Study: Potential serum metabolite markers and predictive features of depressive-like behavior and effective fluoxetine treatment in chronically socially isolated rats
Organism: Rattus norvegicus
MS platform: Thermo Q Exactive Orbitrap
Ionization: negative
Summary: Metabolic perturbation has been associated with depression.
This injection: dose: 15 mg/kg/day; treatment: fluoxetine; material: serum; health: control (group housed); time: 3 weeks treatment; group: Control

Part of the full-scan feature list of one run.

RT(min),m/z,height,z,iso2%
9.90,514.9930,1.2e5,-,-
9.90,599.4909,1.1e5,-,-
9.90,785.0048,9.3e4,-,-
9.90,96.9230,7.2e4,-,-
9.90,180.9475,6.3e4,-,-
9.95,299.9854,4.6e5,-,-
9.95,327.4856,4.1e5,-,-
9.95,623.9957,3.7e5,-,-
9.95,358.9797,3.5e5,-,-
9.95,490.4891,3.1e5,-,-
9.95,595.4972,3.0e5,-,-
9.95,463.9879,2.7e5,-,-
9.95,192.0521,2.7e5,-,-
9.95,382.4856,2.6e5,-,-
9.95,696.6637,2.4e5,-,-
9.95,435.4880,2.3e5,-,-
9.95,410.9846,2.0e5,-,-
9.95,491.4878,2.0e5,-,-
9.95,498.3242,1.9e5,-,-
9.95,168.8329,1.7e5,-,-
9.95,437.4848,1.7e5,-,-
9.95,300.9835,1.1e5,-,-
9.95,541.4958,1.1e5,-,-
9.95,728.0046,9.1e4,-,-
9.95,380.4894,9.0e4,-,-
9.95,428.3187,7.9e4,-,-
9.95,486.4936,6.6e4,-,-
10.00,409.9859,3.8e5,-,-
10.00,407.9884,3.0e5,-,-
10.00,91.9674,3.0e5,-,-
10.00,621.9995,2.6e5,-,-
10.00,622.9974,2.5e5,-,-
10.00,624.9938,2.5e5,1,-
10.00,436.4865,2.5e5,-,-
10.00,694.0010,2.0e5,-,-
10.00,352.9888,1.9e5,-,-
10.00,199.0201,1.9e5,-,-
10.00,381.4875,1.8e5,-,-
10.00,110.9182,1.7e5,-,-
10.00,84.9517,1.7e5,-,-
10.00,570.9922,1.6e5,-,-
10.00,487.4928,1.6e5,-,-
10.00,438.4838,1.5e5,-,-
10.00,783.0064,1.4e5,-,-
10.00,465.9841,1.3e5,-,-
10.00,98.9499,1.3e5,-,-
10.00,525.0336,1.2e5,-,-
10.00,568.9960,1.0e5,-,-
10.00,326.4868,9.9e4,-,-
10.00,126.8822,9.6e4,-,-
10.00,126.9994,7.3e4,-,-
10.00,151.0412,6.8e4,-,-
10.06,100.9346,5.5e5,-,-
10.06,213.0175,4.7e5,-,-
10.06,125.8743,4.4e5,-,-
10.06,102.0571,4.3e5,-,-
10.06,115.9220,3.6e5,-,-
10.06,125.0023,2.6e5,-,-
10.06,158.0832,2.4e5,-,-
10.06,155.0127,1.9e5,-,-
10.06,130.9312,1.6e5,-,-
10.06,145.0517,1.0e5,-,-
10.11,293.1143,2.8e5,-,-
10.11,178.0517,2.1e5,-,-
10.11,263.0173,1.4e5,-,-
10.11,133.0518,1.2e5,-,-
10.11,144.0676,1.1e5,-,-
10.16,95.0146,5.0e5,-,-
10.16,73.0296,3.0e5,-,-
10.16,83.0142,2.8e5,-,-
10.16,122.0260,2.6e5,-,-
10.16,72.9932,2.4e5,-,-
10.16,215.0682,2.2e5,-,-
10.16,127.0049,1.2e5,-,-
10.16,170.8717,1.0e5,-,-
10.22,129.0570,5.2e5,-,-
10.22,175.0255,5.0e5,-,-
10.22,242.0522,4.3e5,-,-
10.22,277.0508,3.5e5,-,-
10.22,129.0206,2.7e5,-,-
10.22,102.9578,2.5e5,-,-
10.22,99.0097,2.5e5,-,-
10.22,115.0414,2.3e5,-,-
10.22,136.8642,1.8e5,-,-
10.22,239.0772,1.7e5,-,-
10.22,288.9653,1.4e5,-,-
10.22,298.9939,1.3e5,-,-
10.22,163.0259,1.3e5,-,-
10.22,89.0478,1.2e5,-,-
10.22,290.9622,1.2e5,-,-
10.22,116.0366,9.7e4,-,-
10.22,104.9550,8.1e4,-,-
10.22,162.9834,7.5e4,-,-
10.27,212.0240,3.0e5,-,-
10.27,115.0049,2.5e5,-,-
10.27,342.0828,2.1e5,-,-
10.27,86.0001,1.8e5,-,-
10.27,155.8751,1.8e5,-,-
10.27,174.9084,1.4e5,-,-
10.27,112.8973,1.2e5,-,-
10.27,188.0936,5.7e4,-,-
10.27,176.9058,5.2e4,-,-
10.27,132.0314,4.4e4,-,-
10.27,84.9911,3.3e4,-,-
10.32,89.0278,3.7e5,-,-
10.32,66.0097,8.4e4,-,-
10.32,163.0412,3.7e4,-,-
10.38,309.0228,2.5e5,-,-
10.38,162.9579,1.5e5,-,-
10.38,130.0521,1.3e5,-,-
10.38,73.9707,1.2e5,-,-
10.38,89.0153,9.0e4,-,-
10.38,208.9629,8.1e4,-,-
10.38,89.0340,6.9e4,-,-
10.38,164.9548,5.6e4,-,-
10.38,139.0048,5.3e4,-,-
10.38,253.0564,4.5e4,-,-
10.38,93.0101,4.3e4,-,-
10.38,165.0567,2.3e4,-,-
10.43,202.8928,1.5e5,-,-
10.43,392.9844,7.9e4,-,-
10.43,204.8898,6.8e4,-,-
10.43,145.9508,5.5e4,-,-
10.43,278.1242,4.3e4,-,-
10.43,122.9273,4.3e4,-,-
10.43,278.8218,3.6e4,-,-
10.49,132.0677,2.9e5,-,-
10.49,116.0730,1.0e5,-,-
10.49,196.9475,6.1e4,-,-
10.49,89.0355,5.4e4,-,-
10.49,290.8485,3.3e4,-,-
10.55,370.8147,4.1e5,-,-
10.55,538.7372,3.1e5,-,-
10.55,372.8121,2.8e5,-,-
10.55,540.7348,2.5e5,-,-
10.55,624.6972,2.2e5,-,-
10.55,622.6995,2.0e5,-,-
10.55,456.7737,2.0e5,-,-
10.55,218.9916,2.0e5,-,-
10.55,364.8696,1.2e5,-,-
10.55,128.9516,1.1e5,-,-
10.55,128.9213,1.0e5,-,-
10.55,128.9990,1.0e5,-,-
10.55,386.9140,9.6e4,-,-
10.55,128.9436,8.1e4,-,-
10.55,542.7331,7.9e4,-,-
10.55,342.9066,5.8e4,-,-
10.55,128.9749,4.4e4,-,-
10.55,710.6583,3.9e4,-,-
10.55,450.8291,3.1e4,-,-
10.60,884.6126,4.9e5,1,83
10.60,804.6480,4.5e5,-,-
10.60,384.8392,4.4e5,-,-
10.60,286.8533,4.2e5,-,-
10.60,454.7761,3.8e5,-,-
10.60,60.9760,3.6e5,-,-
10.60,675.7084,2.7e5,-,-
10.60,424.8697,2.5e5,-,-
10.60,300.8778,2.5e5,-,-
10.60,288.8508,2.2e5,-,-
10.60,674.7096,2.2e5,-,-
10.60,842.6321,2.0e5,-,-
10.60,70.3054,1.9e5,-,-
10.60,508.8312,1.8e5,-,-
10.60,706.6605,1.5e5,-,-
10.60,256.9472,1.3e5,-,-
10.60,592.7925,1.3e5,-,-
10.60,792.6202,1.2e5,-,-
10.60,790.6224,1.1e5,-,-
10.60,708.6585,1.1e5,-,-
10.60,394.8592,1.1e5,-,-
10.60,888.6113,1.0e5,-,-
10.60,142.9764,9.9e4,-,-
10.60,562.7817,9.4e4,-,-
10.60,478.8206,8.6e4,-,-
10.60,616.7542,8.4e4,-,-
10.60,426.8679,7.7e4,-,-
10.60,676.7550,7.7e4,-,-
10.60,132.9631,7.5e4,-,-
10.60,554.7614,7.1e4,-,-
10.60,374.8101,6.7e4,-,-
10.60,144.0465,6.5e4,-,-
10.60,458.7720,6.5e4,-,-
10.60,626.6952,6.4e4,-,-
10.60,594.7916,6.3e4,-,-
10.60,170.9711,6.2e4,-,-
10.60,638.7242,6.0e4,-,-
10.60,74.2221,6.0e4,-,-
10.60,510.8291,3.9e4,-,-
10.60,158.9711,3.7e4,-,-
10.60,806.7215,3.3e4,-,-
10.60,700.7170,3.2e4,-,-
10.60,89.0419,1.8e4,-,-
10.66,340.9083,2.6e5,-,-
10.66,128.9531,1.9e5,-,-
10.66,128.9704,1.5e5,-,-
10.66,129.0009,1.3e5,-,-
10.66,532.7920,1.1e5,-,-
10.66,448.8308,9.1e4,-,-
10.66,470.8749,9.0e4,-,-
10.66,128.9481,7.7e4,-,-
10.66,224.0780,6.1e4,-,-
10.66,310.8978,6.0e4,-,-
10.66,712.6739,5.7e4,-,-
10.66,618.7528,5.5e4,-,-
10.66,638.7984,5.4e4,-,-
10.66,754.6545,5.2e4,-,-
10.66,678.7535,5.2e4,-,-
10.66,84.9696,5.0e4,-,-
10.66,164.0727,5.0e4,-,-
10.66,554.8368,4.6e4,-,-
10.66,534.7904,4.5e4,-,-
10.66,302.9523,4.3e4,-,-
10.66,366.8676,4.1e4,-,-
10.66,481.7953,2.1e4,-,-
10.71,280.9082,1.5e5,-,-
10.71,111.0213,2.4e4,-,-
10.77,89.0304,8.6e4,-,-
10.77,174.0780,2.9e4,-,-
10.77,126.0321,2.4e4,-,-
10.77,81.0462,2.2e4,-,-
10.77,112.0166,1.6e4,-,-
10.82,263.0171,4.6e4,-,-
10.82,192.9295,4.0e4,-,-
10.82,378.2413,2.7e4,-,-
10.82,150.9989,2.5e4,-,-
10.82,116.9221,2.4e4,-,-
10.82,89.0077,1.5e4,-,-
10.82,121.0056,1.3e4,-,-
10.88,116.9298,3.2e5,-,-
10.88,100.9345,3.1e5,-,-
10.88,289.9735,2.6e5,-,-
10.88,115.0526,2.5e5,-,-
10.88,115.9220,2.3e5,-,-
10.88,144.9245,2.3e5,-,-
10.88,754.8247,2.1e5,2,-
10.88,99.9267,2.1e5,-,-
10.88,315.0933,1.5e5,-,-
10.88,173.9633,1.3e5,-,-
10.88,171.9479,1.1e5,-,-
10.88,98.9499,1.0e5,-,-
10.88,95.9769,1.0e5,-,-
10.88,159.0784,9.9e4,-,-
10.88,187.0731,9.6e4,-,-
10.88,134.8959,9.1e4,-,-
10.88,244.9681,7.6e4,-,-
10.88,155.9529,7.0e4,-,-
10.88,201.9582,6.9e4,-,-
10.88,293.0489,6.9e4,-,-
10.88,66.0097,6.7e4,-,-
10.88,83.0254,5.7e4,-,-
10.88,241.9740,5.5e4,-,-
10.88,92.0076,5.1e4,-,-
10.88,221.0126,4.8e4,-,-
10.88,135.0375,4.4e4,-,-
10.88,117.9300,4.0e4,-,-
10.88,191.0569,3.8e4,-,-
10.88,139.0048,3.4e4,-,-
10.88,251.0772,3.3e4,-,-
10.88,179.0651,3.0e4,-,-
10.88,229.9524,2.9e4,-,-
10.88,225.0735,2.8e4,-,-
10.88,82.9545,2.6e4,-,-
10.88,319.9837,2.6e4,-,-
10.88,101.9347,2.6e4,-,-
10.88,145.9247,2.2e4,-,-
10.88,232.9320,2.0e4,-,-
10.88,174.0568,1.6e4,-,-
10.88,203.9373,1.5e4,-,-
10.88,183.0053,1.4e4,-,-
10.88,136.0415,1.1e4,-,-
10.93,149.0465,5.2e5,1,4
10.93,245.1255,3.7e5,-,-
10.93,132.0678,2.9e5,-,-
10.93,231.9319,1.6e5,-,-
10.93,236.0778,4.8e4,-,-
10.93,140.9872,4.0e4,-,-
10.93,144.0312,2.2e4,-,-
10.93,187.0983,2.2e4,-,-
10.93,114.9353,1.7e4,-,-
10.93,97.0302,1.5e4,-,-
10.93,128.0730,1.3e4,-,-
10.93,145.0153,1.3e4,-,-
10.93,189.0413,1.3e4,-,-
10.93,68.0142,8.9e3,-,-
10.98,166.0300,4.6e5,-,-
10.98,697.3111,4.1e5,2,-
10.98,133.0155,2.7e5,-,-
10.98,196.0751,1.7e5,-,-
10.98,61.9882,1.6e5,-,-
10.98,254.0163,8.7e4,-,-
10.98,274.0907,6.9e4,-,-
10.98,290.0646,6.7e4,-,-
10.98,185.0938,4.4e4,-,-
10.98,131.0473,3.8e4,-,-
10.98,174.9569,2.7e4,-,-
10.98,140.0365,2.4e4,-,-
10.98,173.0826,2.2e4,-,-
10.98,134.0008,1.7e4,-,-
10.98,146.9245,1.7e4,-,-
10.98,102.9499,1.6e4,-,-
10.98,124.0415,1.6e4,-,-
11.04,269.0877,5.5e5,-,-
11.04,132.8691,1.3e5,-,-
11.04,190.9292,1.3e5,-,-
11.04,134.8662,9.6e4,-,-
11.04,201.0387,9.4e4,-,-
11.04,89.0345,7.1e4,-,-
11.04,290.0879,6.9e4,-,-
11.04,138.0208,3.9e4,-,-
11.04,136.8642,3.5e4,-,-
11.04,127.0161,2.6e4,-,-
11.04,194.0394,1.0e4,-,-
11.09,203.0179,1.1e5,-,-
11.14,113.0257,5.0e5,-,-
11.14,104.9550,4.8e5,-,-
11.14,170.9452,2.1e5,-,-
11.14,112.9768,1.9e5,-,-
11.14,308.9160,1.4e5,-,-
11.14,240.9291,1.3e5,-,-
11.20,306.9189,3.8e5,-,-
11.20,112.9935,3.7e5,-,-
11.20,112.9800,3.7e5,-,-
11.20,374.9064,3.5e5,-,-
11.20,113.0189,3.4e5,-,-
11.20,238.9319,3.3e5,-,-
11.20,442.8939,2.9e5,-,-
11.20,112.9946,2.7e5,-,-
11.20,248.9471,2.7e5,-,-
11.20,632.9243,2.2e5,-,-
11.20,79.2387,2.2e5,-,-
11.20,578.8691,2.1e5,-,-
11.20,520.9508,2.0e5,-,-
11.20,595.9059,1.9e5,-,-
11.20,248.9778,1.5e5,-,-
11.20,68.9951,1.3e5,-,-
11.20,444.8914,7.7e4,-,-
11.20,249.0658,5.9e4,-,-
11.25,248.9741,3.9e5,-,-
11.25,833.8610,3.5e5,-,-
11.25,428.9613,3.4e5,-,-
11.25,496.9491,3.1e5,-,-
11.25,510.8807,2.8e5,-,-
11.25,894.8409,2.7e5,-,-
11.25,766.3759,2.5e5,-,-
11.25,76.7670,2.2e5,-,-
11.25,760.3711,2.2e5,-,-
11.25,112.9787,2.1e5,-,-
11.25,692.3839,1.9e5,-,-
11.25,555.4059,1.7e5,2,-
11.25,84.3216,1.7e5,-,-
11.25,113.2338,1.6e5,-,-
11.25,130.2307,1.4e5,-,-
11.25,147.2276,1.2e5,-,-
11.25,580.8662,8.9e4,-,-
11.25,782.8324,8.6e4,-,-
11.25,73.1012,6.9e4,-,-
11.25,90.0311,6.6e4,-,-
11.25,95.6525,4.3e4,-,-
11.31,292.9866,5.6e5,-,-
11.31,224.9997,5.2e5,-,-
11.31,794.8655,4.4e5,-,-
11.31,84.9912,4.0e5,-,-
11.31,761.9013,3.9e5,-,-
11.31,712.8975,3.0e5,-,-
11.31,316.9631,2.5e5,-,-
11.31,780.8845,2.4e5,-,-
11.31,678.9019,2.0e5,-,-
11.31,62.2412,1.9e5,-,-
11.31,65.4342,1.8e5,-,-
11.31,96.2363,1.7e5,-,-
11.31,814.8770,1.5e5,-,-
11.31,848.8713,1.5e5,-,-
11.31,610.9111,9.3e4,-,-
11.31,727.8796,9.1e4,-,-
11.31,316.7988,8.0e4,-,-
11.31,84.3196,4.6e4,-,-
11.36,360.9740,5.0e5,-,-
11.36,182.9779,4.7e5,-,-
11.36,262.9760,3.9e5,-,-
11.36,806.8759,3.8e5,-,-
11.36,127.0025,3.6e5,-,-
11.36,88.0988,3.3e5,-,-
11.36,180.9656,2.7e5,-,-
11.36,700.4188,2.4e5,-,-
11.36,658.3901,2.1e5,-,-
11.36,768.9003,1.5e5,-,-
11.36,194.9892,1.4e5,-,-
11.36,68.9954,1.3e5,-,-
11.36,202.9297,1.1e5,-,-
11.36,65.5467,7.9e4,-,-
11.42,623.8945,5.3e5,-,-
11.42,564.9363,2.6e5,-,-
11.42,644.9049,1.7e5,-,-
11.42,154.9973,1.3e5,-,-
11.42,617.8782,1.2e5,-,-
11.42,512.8778,1.0e5,-,-
11.42,171.0284,6.6e4,-,-
11.47,113.0192,3.1e5,-,-
11.47,113.0004,1.9e5,-,-
